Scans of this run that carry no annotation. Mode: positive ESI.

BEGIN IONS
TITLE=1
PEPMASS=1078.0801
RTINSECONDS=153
1002.659 8
968.262 13
939.101 7
922.030 15
902.014 9
901.722 11
888.553 9
819.400 8
721.937 17
688.970 12
618.812 8
470.715 8
464.049 10
407.984 17
347.092 13
328.903 11
158.082 16
157.083 100
END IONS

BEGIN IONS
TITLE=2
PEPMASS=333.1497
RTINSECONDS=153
333.154 100
331.233 26
330.708 7
315.123 18
293.167 20
272.111 21
265.003 16
245.951 26
242.075 5
214.866 21
149.058 61
142.921 24
END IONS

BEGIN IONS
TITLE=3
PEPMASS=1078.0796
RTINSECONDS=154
1056.944 8
950.136 7
944.018 6
922.090 7
880.789 16
876.812 7
852.001 6
817.932 9
747.613 7
728.388 8
651.450 10
321.924 8
300.875 10
201.106 8
159.200 9
159.082 8
157.083 100
155.102 12
END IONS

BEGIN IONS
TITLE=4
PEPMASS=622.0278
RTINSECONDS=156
622.028 100
558.005 27
544.975 28
540.002 37
521.055 16
505.244 22
443.838 13
431.970 17
369.960 33
338.106 20
330.954 24
309.943 29
289.948 34
287.942 24
256.968 30
246.921 22
227.924 29
211.962 24
END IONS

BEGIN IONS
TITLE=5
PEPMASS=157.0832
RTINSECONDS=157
157.085 100
152.998 24
125.002 28
106.993 26
END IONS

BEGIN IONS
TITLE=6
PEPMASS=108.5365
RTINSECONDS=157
105.012 26
100.734 12
98.946 6
98.511 100
97.514 28
89.503 17
78.001 25
END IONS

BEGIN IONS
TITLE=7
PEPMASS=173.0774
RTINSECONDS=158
167.984 18
167.951 18
166.986 56
150.010 39
149.940 52
144.018 40
132.003 60
131.930 100
131.023 45
122.017 28
114.089 49
88.988 5
END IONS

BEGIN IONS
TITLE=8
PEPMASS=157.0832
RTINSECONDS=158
157.081 100
125.046 27
125.000 27
114.848 26
112.040 22
106.987 20
95.087 18
END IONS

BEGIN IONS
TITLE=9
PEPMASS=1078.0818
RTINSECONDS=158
995.665 24
944.568 22
943.994 23
912.247 22
872.837 22
836.889 32
775.753 21
708.724 22
578.868 36
556.784 21
364.930 20
252.826 26
160.976 27
158.087 28
157.085 100
154.099 28
146.997 29
132.985 31
END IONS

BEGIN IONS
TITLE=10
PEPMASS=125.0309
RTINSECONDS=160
125.028 100
105.939 36
89.938 43
END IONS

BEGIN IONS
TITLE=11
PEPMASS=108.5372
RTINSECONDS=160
99.510 37
98.693 17
98.659 19
98.510 100
98.446 22
98.027 44
97.516 33
89.509 29
END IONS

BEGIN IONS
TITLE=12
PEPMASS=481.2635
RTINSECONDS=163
477.541 52
472.817 36
412.877 74
397.238 86
396.161 59
382.250 28
379.926 21
341.242 86
339.209 74
316.950 33
297.166 10
289.928 66
271.092 62
249.015 100
237.878 64
226.908 83
192.136 66
168.033 84
END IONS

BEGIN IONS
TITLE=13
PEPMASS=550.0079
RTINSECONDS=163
548.321 39
547.316 40
540.505 35
539.000 39
538.520 43
527.486 51
526.987 100
519.033 45
518.987 41
516.820 50
498.501 52
466.059 46
445.003 34
367.014 35
331.971 46
320.912 38
273.060 41
266.169 45
END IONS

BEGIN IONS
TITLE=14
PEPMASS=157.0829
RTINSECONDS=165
157.082 100
140.109 25
139.965 22
128.958 18
127.064 23
117.952 13
116.976 25
102.093 15
END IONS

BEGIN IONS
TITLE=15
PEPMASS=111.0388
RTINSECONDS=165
99.014 48
98.996 27
96.015 40
91.033 38
88.023 44
87.007 100
END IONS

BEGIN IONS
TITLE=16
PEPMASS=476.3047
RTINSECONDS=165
476.300 50
464.782 27
460.289 19
460.203 16
459.281 100
349.032 26
348.987 17
309.191 26
288.924 17
236.008 18
221.139 25
175.105 26
173.043 30
133.085 26
131.074 32
89.063 30
86.871 19
78.023 26
END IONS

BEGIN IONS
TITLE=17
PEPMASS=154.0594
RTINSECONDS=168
154.058 51
143.061 48
137.094 46
136.987 62
136.072 35
131.971 57
126.907 49
121.040 100
109.060 44
99.079 46
END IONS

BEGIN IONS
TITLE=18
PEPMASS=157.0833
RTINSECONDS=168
157.084 100
151.960 9
147.055 15
145.024 3
138.055 22
126.042 15
125.004 16
END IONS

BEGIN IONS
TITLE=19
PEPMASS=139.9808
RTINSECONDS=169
139.984 35
123.078 100
116.968 48
113.966 17
105.000 57
100.929 38
99.041 48
79.017 64
END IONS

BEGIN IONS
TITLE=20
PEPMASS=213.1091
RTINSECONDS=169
213.110 100
195.138 14
191.022 10
190.961 11
176.967 8
174.004 10
167.066 12
167.011 9
151.071 8
147.948 8
144.998 14
143.994 13
125.982 15
97.065 11
END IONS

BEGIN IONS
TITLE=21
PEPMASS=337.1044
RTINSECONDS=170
337.104 100
335.243 23
319.329 16
314.076 14
308.894 19
300.882 17
279.228 22
265.094 31
263.010 11
252.895 12
217.080 20
212.985 22
207.061 19
205.112 5
185.120 22
178.972 20
133.085 19
116.008 33
END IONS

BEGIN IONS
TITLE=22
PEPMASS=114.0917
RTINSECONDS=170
114.129 46
114.091 100
114.070 44
113.968 19
END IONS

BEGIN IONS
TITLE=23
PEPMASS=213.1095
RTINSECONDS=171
213.110 100
195.118 15
181.963 14
144.004 10
142.968 8
134.094 14
133.083 8
131.931 13
125.991 15
89.060 11
84.962 16
END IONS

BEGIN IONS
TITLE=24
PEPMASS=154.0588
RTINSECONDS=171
154.061 100
151.042 25
127.037 40
114.967 22
95.087 21
END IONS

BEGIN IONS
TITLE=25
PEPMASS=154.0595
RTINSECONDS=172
154.060 100
151.042 25
141.049 25
141.019 11
137.099 14
128.034 16
127.034 35
101.017 23
END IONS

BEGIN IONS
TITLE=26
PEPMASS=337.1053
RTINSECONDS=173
337.105 100
319.288 68
316.109 45
313.129 18
312.996 43
304.952 33
300.841 14
270.121 29
269.756 13
269.083 10
264.987 58
232.988 46
218.868 47
186.051 63
133.099 9
97.069 48
END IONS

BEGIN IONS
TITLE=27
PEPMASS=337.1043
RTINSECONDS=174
337.104 100
319.287 14
286.934 20
244.037 12
144.974 7
137.843 3
102.945 25
END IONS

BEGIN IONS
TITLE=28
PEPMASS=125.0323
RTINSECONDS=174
125.030 100
107.064 44
84.956 39
END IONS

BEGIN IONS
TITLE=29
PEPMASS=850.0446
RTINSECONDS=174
850.048 46
808.003 100
710.812 22
640.869 19
631.927 20
627.915 18
573.776 20
563.857 21
524.979 19
516.152 19
483.000 25
482.009 21
445.880 19
442.746 20
354.913 30
276.970 22
247.947 28
227.933 18
END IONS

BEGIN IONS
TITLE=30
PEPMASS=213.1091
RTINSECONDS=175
213.112 100
206.090 38
196.130 28
195.121 23
194.148 23
172.952 54
153.050 32
150.054 25
143.992 27
137.104 44
133.053 48
125.988 34
114.965 11
END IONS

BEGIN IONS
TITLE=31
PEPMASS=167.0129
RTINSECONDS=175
150.035 68
149.145 66
148.989 59
135.054 43
125.984 100
121.026 44
116.922 51
84.958 70
END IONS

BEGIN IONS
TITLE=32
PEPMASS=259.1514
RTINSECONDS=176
259.153 100
255.997 20
219.047 21
181.074 28
177.017 15
END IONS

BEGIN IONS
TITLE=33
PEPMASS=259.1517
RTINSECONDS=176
259.152 100
233.082 21
227.810 20
219.053 13
217.028 16
215.023 15
184.074 15
178.860 10
115.008 5
97.110 20
END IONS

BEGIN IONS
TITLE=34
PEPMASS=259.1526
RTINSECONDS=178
259.150 100
237.063 9
224.837 12
208.087 9
194.946 5
191.055 11
187.137 4
187.118 5
173.043 9
160.986 6
115.033 3
END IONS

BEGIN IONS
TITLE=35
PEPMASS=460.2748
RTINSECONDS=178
460.278 100
444.245 33
443.252 76
416.265 40
415.285 28
415.251 54
410.046 41
327.203 29
311.167 28
309.897 37
298.319 40
215.067 36
206.053 40
205.104 28
163.038 28
161.081 29
161.059 28
89.065 34
END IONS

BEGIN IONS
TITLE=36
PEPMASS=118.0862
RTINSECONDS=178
118.086 100
108.014 14
END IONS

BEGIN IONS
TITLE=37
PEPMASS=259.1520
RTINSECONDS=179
259.151 100
257.255 20
246.050 18
243.119 9
243.035 20
235.956 12
226.833 7
216.036 13
199.065 16
195.922 14
194.996 20
192.062 22
177.197 9
END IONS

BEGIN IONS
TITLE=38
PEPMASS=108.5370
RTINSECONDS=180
98.511 100
97.620 5
97.515 18
89.507 16
87.006 23
77.997 27
END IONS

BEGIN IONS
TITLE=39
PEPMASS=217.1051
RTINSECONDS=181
217.105 100
215.137 12
214.109 54
195.054 41
184.055 64
175.932 42
172.033 48
171.033 28
170.968 35
143.106 56
140.041 61
134.037 22
133.968 50
83.016 38
END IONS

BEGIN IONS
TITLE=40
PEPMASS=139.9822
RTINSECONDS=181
139.981 100
130.016 45
117.966 29
116.961 44
108.028 23
98.952 36
82.023 49
END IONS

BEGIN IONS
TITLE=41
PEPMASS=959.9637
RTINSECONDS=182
959.957 100
958.000 32
949.995 27
850.754 21
820.151 20
804.789 28
791.965 21
657.971 26
558.220 23
468.935 23
468.810 18
457.435 30
454.052 20
426.122 26
413.014 22
303.027 23
184.107 36
171.147 21
END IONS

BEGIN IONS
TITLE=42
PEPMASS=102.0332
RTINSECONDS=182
88.022 100
84.958 36
79.015 56
END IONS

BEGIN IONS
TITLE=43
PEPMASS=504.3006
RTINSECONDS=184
504.296 100
502.419 34
489.281 30
488.277 71
487.269 73
484.023 35
459.288 50
415.264 32
388.835 32
363.962 31
328.204 42
309.159 41
286.971 52
246.902 33
213.109 32
175.173 50
133.088 56
89.061 55
END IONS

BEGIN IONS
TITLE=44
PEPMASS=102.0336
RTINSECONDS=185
100.039 100
99.532 97
97.531 96
88.029 96
END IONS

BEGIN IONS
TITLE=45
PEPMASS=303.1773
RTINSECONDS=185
303.177 100
299.690 9
281.915 10
267.982 7
267.868 2
267.266 4
263.926 10
260.113 10
259.053 9
256.974 11
256.079 13
228.981 4
225.138 9
191.993 8
162.069 8
135.067 13
114.055 8
END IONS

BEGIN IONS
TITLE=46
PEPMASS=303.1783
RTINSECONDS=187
303.177 100
286.284 12
285.178 9
281.064 14
263.897 9
263.061 8
257.120 10
230.865 11
194.946 12
139.113 15
105.016 14
END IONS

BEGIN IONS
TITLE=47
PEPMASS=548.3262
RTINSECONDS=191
531.301 44
528.496 54
528.007 77
526.996 100
526.948 34
519.010 42
517.987 36
510.000 48
496.138 38
436.950 33
393.857 34
372.791 42
339.885 35
321.935 47
313.952 42
243.091 39
184.955 62
131.971 38
END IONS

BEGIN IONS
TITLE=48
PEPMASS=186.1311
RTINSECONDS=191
179.984 23
167.979 70
164.055 84
163.137 86
163.113 71
162.049 84
153.050 100
150.976 30
145.106 33
143.073 52
142.989 47
142.045 27
141.059 87
128.949 73
127.095 56
125.987 76
119.972 59
99.043 63
END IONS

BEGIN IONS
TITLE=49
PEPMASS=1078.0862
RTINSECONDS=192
914.638 10
893.354 7
816.961 9
815.121 11
795.074 8
789.987 7
750.241 8
715.690 10
671.816 8
530.756 11
462.983 10
440.936 8
413.265 7
366.797 10
157.084 100
155.071 14
154.097 8
144.886 14
END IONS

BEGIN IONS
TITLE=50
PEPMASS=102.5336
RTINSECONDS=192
100.031 32
97.028 48
91.031 59
88.024 77
86.059 30
79.018 100
END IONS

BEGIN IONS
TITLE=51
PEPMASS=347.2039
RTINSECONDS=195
347.204 100
345.213 5
344.736 7
343.144 5
327.013 7
325.175 5
325.064 4
317.889 7
307.083 7
306.112 9
299.298 7
268.090 5
250.130 7
231.095 4
222.963 12
169.047 5
167.930 6
78.034 8
END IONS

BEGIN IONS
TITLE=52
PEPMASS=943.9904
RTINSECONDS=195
943.994 100
825.940 15
799.373 14
760.508 11
696.804 15
683.871 19
641.080 13
638.927 13
623.718 14
608.887 15
419.121 16
396.743 10
385.132 17
373.110 17
331.218 12
330.824 17
265.132 11
257.076 14
END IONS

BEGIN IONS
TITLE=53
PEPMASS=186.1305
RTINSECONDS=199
186.132 100
182.124 52
163.963 36
163.935 43
163.116 83
159.976 56
147.098 33
144.003 54
139.113 70
127.095 58
126.019 43
END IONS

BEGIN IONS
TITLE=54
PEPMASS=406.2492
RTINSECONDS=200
361.319 30
351.174 37
327.207 28
317.860 31
289.911 28
281.058 27
221.139 60
205.078 33
200.137 34
199.121 39
177.118 60
164.106 42
155.100 31
150.059 27
133.087 100
107.072 36
89.060 67
87.041 32
END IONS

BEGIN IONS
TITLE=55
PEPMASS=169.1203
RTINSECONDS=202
169.120 100
156.960 9
151.091 35
147.984 33
139.977 23
125.095 25
124.948 30
124.043 45
111.112 32
END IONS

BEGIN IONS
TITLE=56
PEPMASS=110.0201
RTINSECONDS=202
99.013 44
98.509 100
87.008 25
79.511 39
END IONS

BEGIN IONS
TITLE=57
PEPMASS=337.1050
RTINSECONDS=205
337.102 81
323.205 26
300.920 36
283.179 49
265.161 28
239.152 35
225.007 31
217.989 35
198.879 29
196.978 25
192.944 26
177.112 73
157.100 26
150.027 24
133.100 26
133.085 100
131.070 29
89.059 25
END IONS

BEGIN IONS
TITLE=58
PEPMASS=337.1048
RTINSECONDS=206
337.104 100
335.319 15
335.090 18
329.195 16
323.207 14
293.092 16
265.169 14
255.043 14
233.003 17
218.865 15
190.843 15
177.114 39
175.094 15
149.023 14
133.085 26
131.066 14
111.114 19
89.058 17
END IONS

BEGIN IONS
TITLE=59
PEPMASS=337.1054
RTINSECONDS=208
337.102 100
323.220 28
289.032 40
281.064 35
192.958 37
191.090 36
133.084 46
113.135 52
107.068 52
END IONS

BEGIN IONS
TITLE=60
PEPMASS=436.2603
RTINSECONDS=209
436.257 100
398.170 19
395.002 20
388.804 18
366.953 29
311.193 20
308.995 19
307.111 16
304.164 26
249.110 28
242.063 25
237.210 31
224.003 23
223.020 29
203.033 13
179.052 21
174.965 13
172.970 20
END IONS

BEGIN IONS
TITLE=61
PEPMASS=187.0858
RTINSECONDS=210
187.087 100
182.124 4
181.950 4
181.129 4
176.090 6
169.117 5
165.114 5
164.950 5
164.111 5
163.117 4
163.053 7
145.058 7
145.039 10
130.064 7
127.971 4
127.093 5
117.074 3
102.971 4
END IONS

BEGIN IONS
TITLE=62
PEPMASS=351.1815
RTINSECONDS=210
349.187 21
336.201 18
327.027 19
277.096 14
268.907 19
217.072 14
204.074 18
203.941 10
201.067 18
188.100 22
188.003 4
187.085 100
181.087 19
180.037 19
140.995 19
133.970 23
97.989 9
END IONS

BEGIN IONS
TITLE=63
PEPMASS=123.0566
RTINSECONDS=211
123.057 100
111.038 14
102.039 7
100.028 10
99.860 3
97.117 4
97.025 10
91.986 5
91.029 25
88.021 8
83.021 10
79.017 18
END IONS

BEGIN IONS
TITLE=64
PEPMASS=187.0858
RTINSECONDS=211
187.086 100
182.906 29
181.126 26
165.983 30
163.117 65
161.049 26
161.016 29
157.105 21
156.065 30
152.060 34
145.102 28
145.041 24
142.057 39
140.997 23
129.130 33
123.075 23
111.118 61
99.059 27
END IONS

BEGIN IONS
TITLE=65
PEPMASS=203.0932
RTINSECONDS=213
203.093 100
197.022 7
197.003 13
193.047 39
189.040 32
181.076 11
180.019 34
176.079 31
174.075 42
157.027 3
143.994 34
143.066 26
140.057 27
132.980 26
125.035 30
103.023 38
96.035 32
END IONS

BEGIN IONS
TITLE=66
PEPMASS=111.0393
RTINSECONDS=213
101.141 24
97.029 100
97.010 92
END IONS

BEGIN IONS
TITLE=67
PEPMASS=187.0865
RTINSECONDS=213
187.088 100
181.119 46
169.156 42
166.121 41
163.116 88
163.022 36
145.960 55
145.113 42
144.850 29
136.014 45
129.055 44
84.958 33
END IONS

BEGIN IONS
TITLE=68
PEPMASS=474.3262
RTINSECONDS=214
474.330 52
459.307 33
457.301 100
418.019 37
413.944 54
397.258 29
390.900 31
353.207 31
286.143 48
263.164 44
259.917 36
257.101 51
221.145 46
216.056 46
177.111 47
175.136 29
133.086 54
131.106 71
END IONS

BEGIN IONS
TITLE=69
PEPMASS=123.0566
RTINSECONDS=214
123.056 100
104.012 17
103.027 5
97.029 23
92.130 13
88.023 47
79.016 30
END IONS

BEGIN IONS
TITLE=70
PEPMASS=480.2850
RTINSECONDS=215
480.287 100
476.811 66
476.781 47
415.162 45
406.070 42
393.171 62
380.077 51
379.922 42
379.658 48
337.109 43
269.847 41
258.954 58
249.109 47
245.088 51
232.976 48
223.019 48
211.097 44
185.009 44
END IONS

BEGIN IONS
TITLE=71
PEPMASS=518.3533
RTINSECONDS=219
518.356 100
508.027 20
502.344 21
501.328 85
498.994 26
498.506 23
493.507 23
493.066 22
458.941 22
353.117 20
348.920 22
236.953 23
221.132 26
187.015 21
177.113 22
133.085 30
89.061 23
88.081 26
END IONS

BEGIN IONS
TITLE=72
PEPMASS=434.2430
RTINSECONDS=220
434.243 100
415.239 13
378.238 13
349.198 11
326.190 13
314.879 12
291.070 12
283.733 12
263.087 10
260.973 10
259.149 15
243.115 15
232.084 22
229.915 14
211.198 13
186.100 10
142.057 10
140.066 13
END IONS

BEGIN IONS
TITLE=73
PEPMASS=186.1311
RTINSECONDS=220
184.123 37
181.124 24
175.111 54
175.089 28
169.125 31
166.111 46
164.111 26
163.114 100
153.074 43
145.036 24
144.005 24
143.091 26
129.125 37
127.094 34
111.115 60
111.060 39
97.063 31
84.039 42
END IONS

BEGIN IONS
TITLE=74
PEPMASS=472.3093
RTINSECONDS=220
472.311 100
456.279 13
455.279 28
398.245 12
373.390 9
310.941 9
285.172 9
263.152 15
237.124 12
221.138 16
219.128 9
202.974 9
178.967 9
177.111 31
175.097 10
133.086 44
131.068 16
89.059 21
END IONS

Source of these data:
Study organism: Homo sapiens
Instrument: maXis
Material: personal beauty product
Method: UPLC-Q-TOF maXis positive mode
Study: Personal Beauty products used during T0 and T7-T9
MassIVE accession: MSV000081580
